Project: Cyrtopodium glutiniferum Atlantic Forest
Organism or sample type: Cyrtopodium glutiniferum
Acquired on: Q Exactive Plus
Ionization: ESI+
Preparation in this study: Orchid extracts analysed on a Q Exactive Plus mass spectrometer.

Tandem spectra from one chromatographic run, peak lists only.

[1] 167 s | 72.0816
72.0816 : 100, 57.0582 : 16, 56.0585 : 3, 56.0504 : 3, 55.0552 : 44, 53.0396 : 2

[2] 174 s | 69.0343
69.0344 : 100, 53.9985 : 1, 53.0031 : 25

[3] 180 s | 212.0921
212.0924 : 76, 195.1135 : 21, 194.0819 : 68, 185.0718 : 40, 177.1033 : 28, 170.0816 : 100, 166.0863 : 33, 156.0679 : 15, 151.0389 : 18, 149.0713 : 21, 148.0763 : 28, 138.0919 : 16, 135.0922 : 18, 128.0712 : 70, 125.0601 : 16, 120.0815 : 15, 111.0446 : 23, 98.0608 : 49, 91.0549 : 32, 88.0765 : 47, 81.0342 : 22, 80.0501 : 24

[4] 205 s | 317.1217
317.1219 : 100, 300.0994 : 3, 280.9652 : 2, 258.1151 : 3, 255.1195 : 2, 221.2265 : 2, 212.0923 : 71, 194.0817 : 38, 172.0969 : 9, 166.0869 : 3, 156.1023 : 4, 154.0863 : 4, 139.9507 : 2, 137.0601 : 3, 123.0441 : 3, 121.0653 : 3, 107.0498 : 90

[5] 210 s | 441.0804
441.0777 : 100, 396.3779 : 7, 279.0269 : 10, 137.0597 : 9, 111.8831 : 5, 93.9010 : 6, 86.0966 : 6, 70.0659 : 13

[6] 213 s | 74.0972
74.0973 : 100, 58.0661 : 2, 58.0296 : 4, 57.0708 : 2, 57.0537 : 2, 57.0344 : 6, 56.0504 : 25

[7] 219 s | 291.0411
274.1078 : 100, 273.1244 : 5, 256.0972 : 10, 250.2879 : 4, 245.9813 : 5, 228.1015 : 6, 191.9722 : 6, 179.0713 : 6, 151.0391 : 7, 145.9668 : 7, 127.1529 : 4, 98.9849 : 7, 97.0961 : 4, 68.8975 : 4, 64.0698 : 5

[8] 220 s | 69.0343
69.0344 : 100, 53.0032 : 15

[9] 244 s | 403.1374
403.1370 : 100, 400.9899 : 5, 389.9945 : 5, 337.6783 : 5, 255.1702 : 5, 201.9564 : 5, 102.0554 : 6, 86.0971 : 12, 81.0340 : 6, 72.0815 : 7, 70.0660 : 7, 62.0610 : 9

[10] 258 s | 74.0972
74.0973 : 100, 58.0660 : 2, 58.0296 : 4, 57.0537 : 1, 57.0344 : 6, 56.0504 : 22

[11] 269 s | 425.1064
425.1048 : 100, 382.1210 : 2, 381.1160 : 11, 270.2619 : 2, 126.0552 : 3, 64.9010 : 2

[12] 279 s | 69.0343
69.0344 : 100, 53.0031 : 30

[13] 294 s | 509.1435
509.1430 : 100, 208.9436 : 3, 200.1059 : 3, 190.0839 : 3, 138.0633 : 17, 137.0602 : 37, 86.0737 : 3

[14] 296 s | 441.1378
441.1363 : 100, 224.2667 : 2, 137.0601 : 6, 115.0990 : 3, 107.0495 : 3, 93.0454 : 3, 70.0659 : 5, 57.0453 : 2

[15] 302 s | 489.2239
162.1114 : 3, 161.1078 : 31, 145.0846 : 11, 144.0813 : 100

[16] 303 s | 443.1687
443.1681 : 100, 346.1435 : 5, 294.7371 : 5, 222.1374 : 5, 201.0875 : 5, 172.8496 : 6, 136.0621 : 6, 127.0394 : 5, 123.0445 : 7, 120.8666 : 5, 116.0710 : 5, 112.9175 : 4, 107.0497 : 6, 86.0969 : 11, 85.0292 : 6, 72.0814 : 6, 70.8848 : 4, 70.0659 : 9

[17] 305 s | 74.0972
74.0973 : 100, 58.0660 : 1, 58.0296 : 3, 57.0537 : 2, 57.0344 : 5, 56.0504 : 20

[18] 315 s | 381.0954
311.7407 : 56, 224.2768 : 63, 203.1279 : 63, 171.1019 : 100, 166.8522 : 52, 164.0717 : 53, 107.0497 : 73, 99.0809 : 57, 86.0972 : 70, 85.0292 : 62, 70.0659 : 78

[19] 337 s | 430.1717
430.1688 : 100, 413.1641 : 17, 412.1613 : 70, 394.1508 : 27, 206.1031 : 11, 188.0922 : 27, 170.0816 : 40, 152.0711 : 29, 145.0646 : 22, 140.0711 : 11, 128.0712 : 9, 126.0555 : 11, 117.0705 : 15, 97.0291 : 10, 91.0549 : 32, 86.0972 : 14, 86.0608 : 53, 85.0292 : 18, 74.0609 : 39, 72.0817 : 9, 70.0659 : 9, 62.0610 : 13

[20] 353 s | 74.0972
74.0973 : 100, 58.0662 : 1, 58.0297 : 3, 57.0537 : 1, 57.0345 : 6, 56.0504 : 22

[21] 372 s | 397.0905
397.0918 : 24, 236.1077 : 100, 229.1563 : 3, 136.0396 : 2, 70.0660 : 8

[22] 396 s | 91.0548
91.0550 : 100, 66.0428 : 1, 65.0395 : 11

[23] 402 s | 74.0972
74.0973 : 100, 58.0661 : 1, 58.0297 : 3, 57.0537 : 1, 57.0345 : 6, 56.0504 : 23

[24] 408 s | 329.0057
329.0067 : 2, 252.9973 : 6, 251.0022 : 3, 230.1583 : 5, 229.1557 : 3, 211.1314 : 2, 176.9891 : 6, 174.9926 : 12, 149.0969 : 3, 133.0654 : 2, 116.9950 : 4, 107.0499 : 3, 98.9849 : 100, 72.0817 : 5, 71.0693 : 2, 70.0660 : 10

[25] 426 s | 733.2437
509.1482 : 3, 410.1154 : 10, 409.1117 : 56, 364.1106 : 2, 363.1066 : 13, 348.1257 : 16, 347.1226 : 100, 86.0973 : 2

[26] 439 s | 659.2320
659.2330 : 100, 429.1535 : 2, 206.0516 : 9, 205.0477 : 80, 175.0377 : 2, 86.0971 : 5, 72.0815 : 2, 70.0660 : 8

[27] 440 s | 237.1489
237.1482 : 100, 219.1378 : 29, 191.1437 : 15, 173.1330 : 18, 163.1124 : 18, 163.0756 : 21, 149.0601 : 16, 135.0809 : 46, 123.0808 : 18, 121.0654 : 84, 117.0704 : 17, 109.0654 : 42, 107.0861 : 26, 107.0499 : 18, 105.0704 : 21, 97.0655 : 18, 95.0863 : 23, 93.0705 : 37, 91.0550 : 16, 81.0706 : 33, 79.0550 : 36, 69.0708 : 18

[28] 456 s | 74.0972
74.0973 : 100, 58.0660 : 1, 58.0297 : 3, 57.0537 : 2, 57.0344 : 5, 56.0504 : 21

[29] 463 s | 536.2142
536.2139 : 9, 434.1542 : 20, 433.1508 : 81, 272.1006 : 19, 271.0974 : 100, 254.0934 : 2, 253.0857 : 4, 225.0919 : 2, 224.0790 : 3, 223.0759 : 17, 213.0915 : 11, 195.0812 : 3, 97.0293 : 2, 85.0292 : 5, 69.0343 : 3

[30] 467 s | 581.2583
581.2518 : 100, 469.4298 : 8, 419.2032 : 8, 400.0634 : 8, 340.1870 : 10, 201.1176 : 8, 150.8368 : 8, 135.0431 : 8, 107.0500 : 8, 86.0970 : 13, 84.0816 : 11, 72.0817 : 8, 70.0661 : 12, 60.9967 : 7

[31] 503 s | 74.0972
74.0972 : 100, 58.0659 : 1, 58.0296 : 2, 57.0344 : 5, 56.0504 : 20

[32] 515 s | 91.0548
91.0549 : 100, 73.0848 : 1, 66.0430 : 1, 65.0395 : 11, 56.0503 : 1, 50.9976 : 1

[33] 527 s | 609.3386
609.3346 : 100, 561.8207 : 5, 461.6935 : 4, 430.1203 : 4, 279.1690 : 4, 193.9436 : 4, 149.0943 : 5, 118.0638 : 4, 91.0583 : 4, 86.0972 : 4, 85.0959 : 3, 85.0287 : 5, 70.0657 : 7

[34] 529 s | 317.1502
300.1451 : 16, 299.1397 : 62, 271.1446 : 8, 205.0978 : 26, 188.0712 : 38, 186.1322 : 8, 166.0867 : 17, 164.0709 : 10, 158.1375 : 8, 157.1332 : 9, 147.0638 : 11, 146.0604 : 99, 138.0917 : 10, 138.0553 : 26, 137.0603 : 8, 136.0762 : 7, 124.0762 : 8, 120.0817 : 6, 120.0449 : 8, 105.0704 : 7, 87.1004 : 9, 86.0972 : 100

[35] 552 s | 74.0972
74.0973 : 100, 58.0297 : 3, 57.0537 : 1, 57.0344 : 4, 56.0504 : 18

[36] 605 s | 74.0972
74.0973 : 100, 58.0660 : 1, 58.0296 : 2, 57.0344 : 5, 56.0504 : 16

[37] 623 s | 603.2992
603.2995 : 100, 442.1548 : 1, 441.1527 : 3, 366.1088 : 5, 365.1064 : 29, 364.0943 : 5, 363.0910 : 40, 305.0862 : 2, 107.0497 : 1, 86.0972 : 1, 70.0660 : 4

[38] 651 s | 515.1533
497.2376 : 60, 387.1390 : 45, 320.0653 : 56, 288.1155 : 49, 288.0812 : 44, 191.1434 : 62, 137.0607 : 40, 127.0395 : 94, 107.0861 : 49, 107.0497 : 97, 103.0395 : 50, 99.0447 : 72, 86.0971 : 100, 85.0292 : 62, 84.0812 : 38, 72.0815 : 55, 70.0660 : 72

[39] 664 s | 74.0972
74.0973 : 100, 58.0297 : 3, 57.0537 : 1, 57.0344 : 3, 56.0504 : 17

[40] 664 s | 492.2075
492.2040 : 36, 311.1281 : 10, 210.1215 : 7, 209.1178 : 64, 205.0863 : 14, 203.0709 : 5, 194.0940 : 5, 187.0760 : 12, 181.0863 : 7, 178.0995 : 5, 175.0758 : 35, 164.0707 : 4, 163.0759 : 5, 161.0600 : 10, 160.0522 : 6, 145.0653 : 5, 143.0499 : 4, 138.0636 : 8, 137.0601 : 100, 131.0496 : 6, 121.0654 : 32, 115.0546 : 4

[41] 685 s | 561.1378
561.1384 : 100, 425.0847 : 3, 264.0363 : 1, 263.0323 : 7, 175.0161 : 4, 138.0635 : 2, 137.0601 : 23, 122.0368 : 1

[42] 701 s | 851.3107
851.3119 : 100, 656.2443 : 1, 655.2371 : 4, 641.2194 : 2, 458.1507 : 1, 457.1481 : 2, 455.1671 : 2, 442.1568 : 6, 441.1534 : 28, 430.1573 : 4, 429.1534 : 16, 427.1389 : 2, 416.1409 : 2, 415.1375 : 12, 249.0745 : 3, 245.0795 : 1, 232.0714 : 9, 219.0613 : 2, 218.0557 : 10, 206.0512 : 5, 205.0478 : 53, 202.0604 : 2

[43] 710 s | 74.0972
74.0973 : 100, 58.0297 : 2, 57.0537 : 1, 57.0456 : 1, 57.0345 : 4, 56.0504 : 17

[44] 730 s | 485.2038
380.1647 : 5, 379.1601 : 35, 378.1544 : 82, 377.1446 : 4, 257.1036 : 6, 245.1000 : 3, 244.0948 : 37, 243.0883 : 100, 216.0775 : 2

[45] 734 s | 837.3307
837.3326 : 100, 754.4421 : 2, 719.4062 : 2, 687.5929 : 2, 571.6386 : 2, 459.1670 : 3, 397.1639 : 13, 384.1537 : 2, 249.0756 : 3, 232.0717 : 2, 219.9585 : 1, 219.0642 : 2, 218.0558 : 3, 206.0514 : 3, 205.0478 : 53, 204.0766 : 2, 176.1567 : 2, 175.0354 : 2, 159.0423 : 18, 107.0498 : 3

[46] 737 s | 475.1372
475.1377 : 100, 373.8485 : 6, 276.3428 : 5, 202.8131 : 5, 166.0290 : 5, 149.9901 : 5, 130.0862 : 6, 127.0391 : 5, 123.0423 : 6, 119.0854 : 5, 107.0496 : 9, 99.0640 : 5, 95.0859 : 4, 89.0605 : 7, 85.0288 : 5, 84.0813 : 6, 68.9750 : 4

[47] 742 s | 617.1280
617.1258 : 100, 263.0327 : 7, 107.0498 : 8, 70.0658 : 8

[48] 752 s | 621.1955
621.1957 : 72, 206.0513 : 12, 205.0478 : 100

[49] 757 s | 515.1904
440.1436 : 6, 353.2268 : 5, 330.0852 : 5, 247.0581 : 27, 244.0708 : 4, 174.8237 : 4, 137.0597 : 9, 111.0195 : 4, 108.0528 : 6, 107.0499 : 100, 104.8960 : 4, 98.0965 : 5

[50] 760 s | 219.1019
219.1012 : 100, 201.1638 : 14, 201.0910 : 30, 190.0950 : 14, 189.0915 : 83, 174.0682 : 43, 173.1332 : 16, 159.1173 : 27, 159.0809 : 26, 157.0652 : 20, 146.0605 : 23, 145.1018 : 18, 141.0703 : 17, 131.0860 : 46, 129.0705 : 25, 121.1017 : 13, 119.0861 : 16, 117.0705 : 16, 105.0705 : 14, 93.0707 : 15, 91.0549 : 18, 81.0707 : 14

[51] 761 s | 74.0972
74.0973 : 100, 58.0296 : 2, 57.0538 : 1, 57.0344 : 5, 56.0504 : 16

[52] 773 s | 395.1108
395.1115 : 100, 378.2283 : 1, 217.2296 : 1, 203.0538 : 1, 137.8664 : 1, 137.0602 : 2, 125.0961 : 1, 120.0656 : 1, 99.0815 : 1, 84.0807 : 1, 81.0706 : 1, 74.0608 : 1, 69.9039 : 1, 67.0552 : 1, 51.9075 : 1

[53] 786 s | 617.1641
617.1685 : 100, 361.1641 : 6, 351.9840 : 3, 346.8842 : 3, 286.0605 : 4, 285.0580 : 4, 197.2396 : 3, 167.0709 : 31, 137.0602 : 13, 108.0531 : 4, 107.0497 : 29, 61.0729 : 3, 51.9064 : 2

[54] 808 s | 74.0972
74.0973 : 100, 58.0296 : 1, 57.0538 : 1, 57.0457 : 1, 57.0345 : 3, 56.0504 : 15

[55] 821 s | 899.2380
899.2378 : 100, 719.0260 : 6, 654.0032 : 5, 531.1248 : 6, 407.8612 : 5, 114.8790 : 5, 107.0496 : 11

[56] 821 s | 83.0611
83.0611 : 100, 61.9417 : 1, 56.0504 : 19, 55.0552 : 14, 53.0392 : 1

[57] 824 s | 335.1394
289.1080 : 6, 274.0844 : 3, 262.0798 : 19, 261.0764 : 100, 259.0971 : 10, 257.0811 : 5, 247.0567 : 3, 246.0530 : 19, 233.0817 : 2, 229.0840 : 5, 228.0785 : 5, 222.0929 : 2, 218.0584 : 2, 216.0767 : 3, 215.0708 : 13, 201.0548 : 3, 177.0554 : 5, 107.0497 : 4

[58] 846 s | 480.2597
440.1437 : 25, 289.0530 : 12, 263.1290 : 9, 245.0641 : 100, 151.0758 : 12, 137.0599 : 25, 121.0652 : 11, 118.0445 : 6, 116.8671 : 5, 99.0818 : 5, 53.9718 : 4

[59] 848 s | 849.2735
849.2831 : 100, 542.1046 : 3, 527.9843 : 3, 478.5099 : 3, 429.1530 : 3, 377.2732 : 2, 257.2784 : 2, 214.9141 : 3, 206.0509 : 4, 205.0478 : 28, 196.1333 : 2, 175.0378 : 3, 99.1334 : 2, 81.9787 : 2

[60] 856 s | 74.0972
74.0973 : 100, 58.0296 : 2, 57.0537 : 1, 57.0457 : 1, 57.0345 : 4, 56.0504 : 15
